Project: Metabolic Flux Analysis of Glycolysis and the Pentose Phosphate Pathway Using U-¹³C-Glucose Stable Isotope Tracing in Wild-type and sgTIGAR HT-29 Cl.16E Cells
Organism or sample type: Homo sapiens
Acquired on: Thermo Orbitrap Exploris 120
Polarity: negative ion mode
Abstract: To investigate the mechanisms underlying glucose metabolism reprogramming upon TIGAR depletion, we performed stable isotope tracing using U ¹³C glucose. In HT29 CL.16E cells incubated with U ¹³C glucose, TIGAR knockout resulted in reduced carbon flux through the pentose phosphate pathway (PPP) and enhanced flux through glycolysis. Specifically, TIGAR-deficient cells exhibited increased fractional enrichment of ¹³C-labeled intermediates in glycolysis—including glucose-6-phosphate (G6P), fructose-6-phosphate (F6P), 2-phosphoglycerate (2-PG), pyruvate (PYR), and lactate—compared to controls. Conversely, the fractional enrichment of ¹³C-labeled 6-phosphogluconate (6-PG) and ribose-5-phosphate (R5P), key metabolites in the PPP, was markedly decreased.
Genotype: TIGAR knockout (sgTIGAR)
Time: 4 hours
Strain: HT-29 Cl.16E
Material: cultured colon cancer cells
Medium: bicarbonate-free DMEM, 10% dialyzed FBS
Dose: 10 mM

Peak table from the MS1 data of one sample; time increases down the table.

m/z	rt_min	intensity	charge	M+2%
132.8679	0.03	3.6e5	-	-
119.9470	0.03	3.9e5	-	-
162.8390	0.04	2.0e5	-	-
168.9893	0.05	8.3e5	-	-
232.9754	0.06	6.9e5	1	-
143.9915	0.06	3.3e5	-	-
189.8580	0.06	2.7e5	-	-
143.8652	0.06	2.0e5	-	-
187.8610	0.06	4.5e5	-	-
160.8420	0.06	3.8e5	-	-
162.8391	0.06	3.6e5	-	-
214.8800	0.06	1.8e5	-	-
141.8681	0.07	2.9e5	-	-
112.0517	0.08	3.7e5	-	-
116.9286	0.08	3.7e5	-	-
112.0517	0.10	3.8e5	-	-
101.0608	0.11	1.7e5	-	-
119.9470	0.12	4.1e5	-	-
201.0255	0.12	2.4e5	-	-
101.0608	0.14	1.8e5	-	-
119.9470	0.16	4.3e5	-	-
112.0517	0.19	3.5e5	-	-
143.9915	0.19	3.3e5	-	-
119.9470	0.21	4.3e5	-	-
143.9915	0.27	3.5e5	-	-
119.9470	0.29	4.4e5	-	-
119.9470	0.32	4.0e5	-	-
666.0598	0.33	2.4e5	-	-
915.5991	0.33	1.1e6	1	21
555.3843	0.33	3.2e5	1	-
773.5879	0.33	2.8e5	1	-
711.4477	0.33	2.8e5	-	-
723.3073	0.33	2.1e5	-	-
655.4216	0.34	1.6e6	1	12
425.3062	0.34	1.2e6	1	-
661.4390	0.34	1.1e6	1	11
243.8993	0.34	7.3e5	-	-
564.3442	0.34	7.2e5	1	-
209.9490	0.34	4.8e5	-	-
149.0096	0.34	2.8e5	-	-
154.9474	0.34	2.1e5	-	-
283.1103	0.34	1.8e5	-	-
190.8591	0.34	1.7e5	-	-
623.0647	0.34	1.8e6	1	77
555.2857	0.34	1.2e6	1	-
585.3289	0.34	1.2e6	1	-
567.2855	0.34	7.4e5	-	-
611.0629	0.34	6.1e5	1	-
165.0409	0.34	5.1e5	-	-
91.0221	0.34	4.6e5	-	-
862.4453	0.34	4.2e5	-	-
293.1756	0.34	4.2e5	-	-
718.4168	0.34	4.0e5	1	-
627.0586	0.34	4.0e5	-	-
534.2629	0.34	3.6e5	-	-
723.1783	0.34	3.4e5	-	-
245.8947	0.34	3.2e5	-	-
595.1534	0.34	2.9e5	-	-
158.9391	0.34	2.7e5	-	-
101.0608	0.34	2.4e5	-	-
447.0640	0.34	2.4e5	-	-
271.2101	0.34	2.3e5	-	-
659.1655	0.34	2.2e5	-	-
605.3765	0.34	2.1e5	-	-
461.3636	0.34	2.1e5	-	-
543.2964	0.35	1.7e6	1	-
242.1762	0.35	1.6e6	1	-
157.1234	0.35	6.3e5	-	-
373.0450	0.35	5.0e5	-	-
201.0255	0.35	4.0e5	-	-
325.2174	0.35	3.9e5	-	-
449.1357	0.35	2.7e5	-	-
601.0172	0.35	2.3e5	-	-
435.3482	0.35	2.1e5	-	-
463.3791	0.35	2.0e5	-	-
390.2398	0.35	1.9e5	-	-
121.3213	0.35	1.8e5	-	-
321.2068	0.35	1.4e6	-	-
558.2602	0.35	1.2e6	1	-
570.2601	0.35	1.2e6	1	-
626.0395	0.35	6.8e5	1	108
375.1848	0.35	6.0e5	-	-
412.1922	0.35	4.5e5	-	-
678.3857	0.35	4.4e5	-	-
299.0265	0.35	4.3e5	-	-
219.1755	0.35	4.1e5	-	-
225.0076	0.35	3.6e5	-	-
375.2422	0.35	3.6e5	-	-
359.1653	0.35	3.2e5	-	-
875.4483	0.35	3.1e5	-	-
291.0909	0.35	2.7e5	-	-
630.0337	0.35	2.6e5	-	-
505.2722	0.35	2.3e5	-	-
395.2621	0.35	2.3e5	-	-
458.2590	0.35	2.2e5	-	-
527.0881	0.35	2.2e5	-	-
291.1966	0.35	2.1e5	-	-
626.5110	0.35	1.8e5	-	-
434.2661	0.35	1.7e6	1	-
233.1547	0.35	1.5e6	-	-
116.9286	0.35	1.4e6	-	-
507.2882	0.35	1.3e6	1	-
410.2216	0.35	7.8e5	-	-
550.2817	0.35	6.8e5	1	-
413.1967	0.35	6.1e5	-	-
367.3581	0.35	5.4e5	-	-
457.2265	0.35	5.2e5	-	-
437.2405	0.35	4.8e5	-	-
73.0295	0.35	4.5e5	-	-
277.1662	0.35	4.3e5	-	-
381.2472	0.35	4.1e5	-	-
412.2187	0.35	3.7e5	-	-
529.3170	0.35	3.2e5	-	-
302.1653	0.35	3.1e5	-	-
172.9579	0.35	2.5e5	-	-
361.1872	0.35	2.4e5	-	-
404.1503	0.36	1.2e6	1	-
865.5022	0.36	1.1e6	1	25
429.1948	0.36	9.6e5	-	-
547.3077	0.36	5.9e5	-	-
433.2150	0.36	5.6e5	-	-
418.9736	0.36	4.5e5	-	-
367.2311	0.36	3.3e5	-	-
393.2776	0.36	3.3e5	-	-
299.1325	0.36	2.3e5	-	-
221.1547	0.36	1.3e6	-	-
337.3113	0.36	1.2e6	-	-
658.5164	0.36	1.2e6	-	-
425.0564	0.36	1.0e6	-	-
891.3679	0.36	9.2e5	-	-
793.5020	0.36	7.9e5	1	-
893.3659	0.36	6.1e5	-	-
641.5723	0.36	5.5e5	-	-
353.2157	0.36	5.2e5	-	-
85.0043	0.36	4.4e5	-	-
154.0636	0.36	4.3e5	-	-
239.0597	0.37	1.4e6	-	-
791.4869	0.37	1.4e6	1	-
492.0458	0.37	1.3e6	1	-
309.2800	0.37	1.2e6	1	-
765.2636	0.37	1.1e6	-	-
713.3214	0.37	1.0e6	1	-
751.2478	0.37	9.9e5	1	-
395.2439	0.37	7.3e5	-	-
472.0564	0.37	6.9e5	-	-
297.2799	0.37	6.8e5	-	-
285.0535	0.37	5.6e5	-	-
253.1445	0.37	5.5e5	-	-
475.2620	0.37	5.1e5	-	-
368.2417	0.37	4.7e5	-	-
769.5017	0.37	4.0e5	-	-
447.2702	0.37	3.8e5	-	-
255.0622	0.37	3.3e5	-	-
240.0592	0.37	2.8e5	-	-
385.3071	0.37	2.6e5	-	-
270.2520	0.37	9.6e5	-	-
224.0279	0.37	7.9e5	-	-
167.1441	0.37	6.9e5	-	-
767.2610	0.37	6.7e5	-	-
297.0471	0.37	5.6e5	-	-
719.4867	0.37	5.5e5	-	-
729.2965	0.37	5.5e5	-	-
78.8146	0.37	5.5e5	-	-
381.2318	0.37	5.0e5	-	-
397.2265	0.37	3.5e5	-	-
711.3054	0.37	3.1e5	-	-
75.8115	0.37	2.8e5	-	-
630.4851	0.38	1.7e6	1	-
669.4370	0.38	1.2e6	-	-
697.4688	0.38	9.1e5	1	-
737.2323	0.38	6.9e5	-	-
731.2935	0.38	4.9e5	-	-
848.5822	0.38	4.8e5	-	-
891.5946	0.38	4.6e5	1	-
481.2994	0.38	3.7e5	-	-
407.1874	0.38	3.7e5	-	-
656.5003	0.38	3.4e5	-	-
121.2701	0.38	3.0e5	-	-
282.2470	0.38	2.9e5	-	-
773.5329	0.38	1.9e6	-	-
289.0871	0.38	1.9e6	-	-
157.0239	0.38	1.6e6	-	-
864.5761	0.38	1.4e6	1	-
685.2902	0.38	1.4e6	1	-
613.5412	0.38	1.4e6	1	-
585.5100	0.38	1.2e6	1	-
717.4714	0.38	1.1e6	1	-
846.6134	0.38	1.0e6	-	-
850.5966	0.38	9.0e5	-	-
75.7000	0.38	7.9e5	-	-
753.2448	0.38	7.4e5	-	-
309.1742	0.38	7.1e5	-	-
277.1809	0.38	6.7e5	-	-
533.4552	0.38	5.9e5	-	-
353.2100	0.38	5.8e5	-	-
824.5809	0.38	5.7e5	-	-
852.6120	0.38	5.5e5	1	-
75.9219	0.38	5.4e5	-	-
561.4864	0.38	5.3e5	-	-
739.2295	0.38	4.5e5	-	-
307.2643	0.38	4.3e5	-	-
70.8164	0.38	3.2e5	-	-
212.0751	0.38	2.5e5	-	-
347.2035	0.39	1.4e6	-	-
201.0710	0.39	1.2e6	-	-
200.0120	0.39	1.1e6	-	-
340.2102	0.39	6.7e5	-	-
90.0097	0.39	6.6e5	-	-
353.2003	0.39	6.4e5	-	-
171.1027	0.39	6.2e5	-	-
793.5358	0.39	6.0e5	-	-
341.2697	0.39	5.6e5	-	-
445.1869	0.39	4.5e5	-	-
829.6185	0.39	3.7e5	-	-
335.2205	0.39	3.3e5	-	-
866.5919	0.39	1.2e6	1	-
299.2017	0.39	1.1e6	1	-
839.5635	0.39	8.1e5	-	-
158.0611	0.39	7.7e5	-	-
91.0301	0.39	7.4e5	-	-
298.1296	0.39	5.5e5	-	-
679.2809	0.39	5.4e5	-	-
890.5915	0.39	5.0e5	-	-
271.2867	0.39	4.3e5	-	-
842.5919	0.40	1.8e6	1	-
814.5606	0.40	1.4e6	1	-
804.6120	0.40	1.2e6	1	-
847.6172	0.40	7.2e5	1	-
184.9843	0.40	6.7e5	-	-
716.5237	0.40	6.6e5	1	-
754.2958	0.40	6.0e5	1	-
267.2733	0.40	5.8e5	-	-
830.6266	0.40	5.8e5	1	-
760.5285	0.40	5.6e5	-	-
836.5446	0.40	4.6e5	-	-
655.2621	0.40	4.5e5	-	-
782.3269	0.40	4.1e5	-	-
166.0509	0.40	4.1e5	-	-
753.5382	0.40	2.4e5	-	-
802.5972	0.40	1.5e6	-	-
802.5600	0.40	1.4e6	-	-
804.5771	0.40	1.3e6	1	-
840.5760	0.40	1.2e6	1	-
365.1394	0.40	1.2e6	1	-
830.5916	0.40	1.1e6	1	-
772.5291	0.40	1.1e6	-	-
774.5664	0.40	9.8e5	1	-
277.1445	0.40	9.6e5	-	-
277.2173	0.40	8.2e5	-	-
653.2653	0.40	7.3e5	-	-
90.7313	0.40	7.2e5	-	-
152.0353	0.40	5.8e5	-	-
357.1495	0.40	5.1e5	-	-
269.2798	0.40	5.0e5	-	-
112.9856	0.40	4.6e5	-	-
812.5446	0.40	4.5e5	1	-
851.5999	0.40	4.5e5	-	-
239.2017	0.40	3.9e5	-	-
120.0316	0.40	3.0e5	-	-
763.5679	0.40	2.7e5	-	-
726.5446	0.40	2.7e5	-	-
93.8458	0.40	2.3e5	-	-
321.2200	0.40	1.3e6	-	-
774.5416	0.40	1.2e6	1	-
838.5602	0.40	1.1e6	-	-
820.5938	0.40	1.1e6	1	-
165.0409	0.40	8.6e5	-	-
422.3276	0.40	7.8e5	1	-
238.0721	0.40	6.4e5	-	-
739.5109	0.40	4.1e5	-	-
800.5632	0.40	3.5e5	-	-
760.4927	0.40	2.8e5	-	-
239.2418	0.40	2.4e5	-	-
80.0557	0.40	2.3e5	-	-
317.2123	0.40	2.2e5	-	-
793.5702	0.41	1.7e6	1	19
788.5235	0.41	8.7e5	1	-
766.5397	0.41	8.3e5	1	-
87.8406	0.41	6.7e5	-	-
734.5135	0.41	6.5e5	-	-
828.6142	0.41	6.1e5	-	-
800.5829	0.41	5.0e5	-	-
698.5129	0.41	4.6e5	-	-
149.0608	0.41	4.5e5	-	-
756.2930	0.41	4.1e5	-	-
807.6183	0.41	4.0e5	-	-
251.2017	0.41	3.5e5	-	-
390.2685	0.41	3.4e5	-	-
87.9520	0.41	2.8e5	-	-
534.2838	0.41	2.7e5	-	-
90.8427	0.41	2.6e5	-	-
799.5867	0.41	2.3e5	-	-
779.5575	0.41	2.2e5	-	-
358.2586	0.41	2.2e5	-	-
82.9464	0.41	2.0e5	-	-
777.5842	0.41	1.2e6	1	-
742.5395	0.41	1.1e6	1	-
803.6011	0.41	9.7e5	-	-
672.4977	0.41	4.5e5	-	-
700.5286	0.41	4.4e5	-	-
149.0096	0.41	2.8e5	-	-
735.4812	0.41	2.6e5	-	-
283.1105	0.41	2.1e5	-	-
225.1860	0.42	1.7e6	1	-
299.2592	0.42	1.5e6	1	-
357.2659	0.42	9.2e5	-	-
740.5238	0.42	6.1e5	-	-
773.5464	0.42	5.9e5	-	-
777.5481	0.42	5.8e5	-	-
217.9765	0.42	5.3e5	-	-
827.5929	0.42	4.9e5	-	-
339.1813	0.42	4.6e5	-	-
771.5303	0.42	4.5e5	-	-
556.2680	0.42	4.5e5	-	-
388.2527	0.42	3.0e5	-	-
580.2680	0.42	2.7e5	-	-
554.2524	0.42	2.6e5	-	-
116.0255	0.42	2.0e5	-	-
239.1289	0.42	1.4e6	-	-
736.4921	0.42	9.5e5	1	-
765.5475	0.42	6.5e5	-	-
248.9733	0.42	4.1e5	-	-
234.9837	0.42	3.9e5	-	-
197.0204	0.42	3.6e5	-	-
84.7260	0.42	2.5e5	-	-
699.5165	0.42	2.1e5	-	-
664.4194	0.42	2.0e5	-	-
90.9551	0.42	1.9e5	-	-
714.5079	0.43	1.6e6	1	-
209.1547	0.43	1.2e6	-	-
168.9894	0.43	1.2e6	-	-
144.0455	0.43	8.9e5	-	-
135.0452	0.43	8.2e5	-	-
309.2048	0.43	5.8e5	-	-
362.2913	0.43	3.4e5	-	-
319.2279	0.43	2.6e5	-	-
773.5671	0.43	2.1e5	-	-
847.5825	0.43	1.7e5	-	-
776.5442	0.43	1.2e6	-	-
736.5136	0.43	1.1e6	1	39
799.5609	0.43	8.8e5	-	-
686.4764	0.43	5.9e5	1	-
121.0293	0.43	5.7e5	-	-
295.2279	0.43	4.9e5	-	-
151.0401	0.43	4.9e5	-	-
803.5639	0.43	4.8e5	-	-
314.2160	0.43	4.7e5	-	-
819.5513	0.43	4.0e5	-	-
207.1391	0.43	3.8e5	-	-
136.0166	0.43	1.8e5	-	-
138.0197	0.44	1.8e6	-	-
224.0564	0.44	7.9e5	-	-
112.0517	0.44	5.8e5	-	-
748.5503	0.44	4.6e5	-	-
688.4927	0.44	4.4e5	1	-
281.1734	0.44	3.8e5	-	-
223.1340	0.44	3.3e5	-	-
211.1703	0.44	3.2e5	-	-
209.2039	0.44	2.0e5	-	-
235.1703	0.44	1.8e5	-	-
806.5817	0.44	1.8e5	-	-
343.2852	0.44	1.7e5	-	-
90.9551	0.44	1.7e5	-	-
271.2279	0.44	1.8e6	1	-
708.4459	0.44	8.6e5	1	-
311.2228	0.44	4.5e5	-	-
273.1708	0.44	4.2e5	-	-
94.0047	0.44	4.2e5	-	-
285.2436	0.44	3.1e5	-	-
537.3645	0.44	3.0e5	-	-
283.2560	0.44	3.0e5	-	-
255.1967	0.44	2.7e5	-	-
694.4661	0.44	2.4e5	-	-
350.2158	0.44	2.3e5	-	-
277.1809	0.44	2.3e5	-	-
477.3435	0.44	2.2e5	-	-
325.1574	0.44	2.0e5	-	-
641.0906	0.44	1.8e5	-	-
413.2092	0.44	3.9e5	-	-
225.0719	0.44	2.5e5	-	-
130.0874	0.44	2.4e5	-	-
257.2123	0.44	2.3e5	-	-
250.1449	0.44	1.9e5	-	-
745.5143	0.44	1.8e5	-	-
801.5972	0.44	1.7e5	-	-
197.1547	0.45	9.0e5	1	-
734.4603	0.45	8.5e5	1	-
706.4301	0.45	5.3e5	1	-
872.5635	0.45	5.0e5	1	-
285.1344	0.45	2.3e5	-	-
167.0615	0.45	2.8e5	-	-
870.5477	0.45	2.1e5	-	-
898.5790	0.46	3.3e5	-	-
224.1656	0.46	3.3e5	-	-
84.9907	0.46	2.3e5	-	-
245.1395	0.46	2.0e5	-	-
230.9969	0.46	9.6e5	-	-
249.1496	0.46	7.0e5	-	-
680.4141	0.46	3.5e5	-	-
654.3414	0.46	3.5e5	-	-
